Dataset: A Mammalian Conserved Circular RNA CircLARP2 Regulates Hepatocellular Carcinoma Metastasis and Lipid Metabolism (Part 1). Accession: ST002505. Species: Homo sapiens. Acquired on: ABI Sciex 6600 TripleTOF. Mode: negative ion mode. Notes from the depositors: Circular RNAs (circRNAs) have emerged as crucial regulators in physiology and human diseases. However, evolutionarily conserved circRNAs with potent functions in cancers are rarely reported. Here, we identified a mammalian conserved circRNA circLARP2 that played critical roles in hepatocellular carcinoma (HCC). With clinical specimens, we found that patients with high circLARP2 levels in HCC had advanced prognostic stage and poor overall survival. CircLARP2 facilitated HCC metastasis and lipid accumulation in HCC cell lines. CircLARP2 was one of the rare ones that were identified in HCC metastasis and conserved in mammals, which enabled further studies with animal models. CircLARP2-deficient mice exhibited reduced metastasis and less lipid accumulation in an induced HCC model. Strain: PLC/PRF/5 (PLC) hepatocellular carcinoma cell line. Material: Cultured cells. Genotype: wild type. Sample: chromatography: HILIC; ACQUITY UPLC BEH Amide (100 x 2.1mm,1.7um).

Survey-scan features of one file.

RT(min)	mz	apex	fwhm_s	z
5.04	628.0369	2.1e3	4	-
5.04	672.9702	1.9e3	5	-
5.04	171.0263	1.4e3	5	-
5.04	358.9400	1.2e3	4	-
5.05	284.0521	9.0e3	6	-
5.05	612.0664	6.8e3	7	1
5.05	950.0691	6.5e3	5	1
5.05	958.0563	6.1e3	6	1
5.05	1032.0670	5.8e3	5	1
5.05	876.0545	5.5e3	5	1
5.05	1071.1351	5.1e3	3	1
5.05	1040.0574	4.4e3	4	-
5.05	585.1013	3.9e3	4	-
5.05	630.0336	3.0e3	3	-
5.05	445.0874	2.7e3	5	-
5.05	918.9805	2.6e3	3	-
5.05	667.1097	2.5e3	4	-
5.05	1196.0937	2.4e3	6	-
5.05	381.0084	1.9e3	7	-
5.05	455.0165	1.5e3	4	-
5.05	564.0657	1.3e3	5	-
5.06	410.9884	7.4e3	4	-
5.06	116.0689	6.8e3	3	-
5.06	794.0499	5.6e3	4	-
5.06	694.0746	5.1e3	3	-
5.06	212.0891	2.1e3	7	-
5.06	99.0053	2.0e3	7	-
5.06	440.6807	2.0e3	4	-
5.06	1082.9876	1.9e3	3	-
5.06	937.1005	1.9e3	5	-
5.06	280.9777	1.6e3	9	-
5.06	1182.1115	1.5e3	4	-
5.06	157.1234	1.3e3	7	-
5.07	1180.1019	7.8e3	4	-
5.07	732.0256	7.1e3	5	-
5.07	977.0293	6.8e3	5	1
5.07	733.0110	4.6e3	6	-
5.07	463.0103	2.8e3	3	-
5.07	362.9806	2.6e3	6	-
5.07	855.1012	2.0e3	3	-
5.07	709.0264	1.3e3	5	-
5.08	1059.0245	6.4e3	6	1
5.08	675.0993	4.3e3	4	-
5.08	569.0180	2.9e3	7	-
5.08	537.0156	2.8e3	3	-
5.08	858.0766	2.1e3	9	-
5.08	1142.0307	1.7e3	7	-
5.08	283.0281	1.5e3	6	-
5.09	467.5601	6.1e3	4	-
5.09	293.0046	3.8e3	7	-
5.09	576.0038	2.2e3	7	-
5.09	126.9989	1.1e3	3	-
5.10	970.0439	9.3e3	4	1
5.10	1113.0717	3.6e3	6	-
5.10	1181.0950	2.9e3	3	-
5.10	1060.0559	2.0e3	5	-
5.10	236.0600	1.9e3	3	-
5.10	1029.0367	1.9e3	14	-
5.10	905.0285	1.4e3	6	-
5.11	1194.0812	7.9e3	3	-
5.11	1134.0644	7.1e3	3	-
5.11	1052.0473	5.6e3	4	-
5.11	1031.0686	4.8e3	4	-
5.11	1053.0642	4.4e3	3	-
5.11	807.0442	3.7e3	6	-
5.12	1112.0714	8.2e3	5	1
5.12	1159.5711	3.8e3	3	-
5.12	977.0433	3.7e3	6	-
5.12	921.0934	2.2e3	6	-
5.12	1037.0657	2.0e3	3	-
5.12	209.3835	1.5e3	3	-
5.13	813.0162	8.5e3	8	-
5.14	222.3248	6.3e3	7	-
5.14	1143.0219	2.0e3	4	-
5.14	709.0167	2.0e3	6	-
5.14	1130.0747	2.0e3	5	-
5.14	632.0448	1.8e3	15	-
5.14	865.0176	1.6e3	6	-
5.14	217.0015	1.6e3	5	-
5.14	64.0424	1.2e3	3	-
5.16	554.0384	9.6e3	6	1
5.16	720.0723	9.1e3	3	1
5.16	800.0558	9.0e3	12	-
5.16	838.0600	9.0e3	10	2
5.16	467.5580	8.7e3	15	1
5.16	392.0530	7.0e3	3	-
5.16	794.5394	5.2e3	9	1
5.16	1085.5636	4.6e3	10	-
5.16	310.0542	4.3e3	4	-
5.16	1128.0410	3.2e3	6	1
5.16	1048.0600	2.3e3	6	-
5.16	988.0297	2.0e3	4	-
5.16	63.8446	1.9e3	6	-
5.16	308.3492	1.9e3	4	-
5.16	1180.4009	1.6e3	10	-
5.16	883.0298	1.5e3	9	-
5.16	463.0054	1.5e3	9	-
5.16	1183.0416	1.1e3	12	-
5.17	556.0593	8.3e3	4	-
5.17	1128.0711	4.0e3	15	-
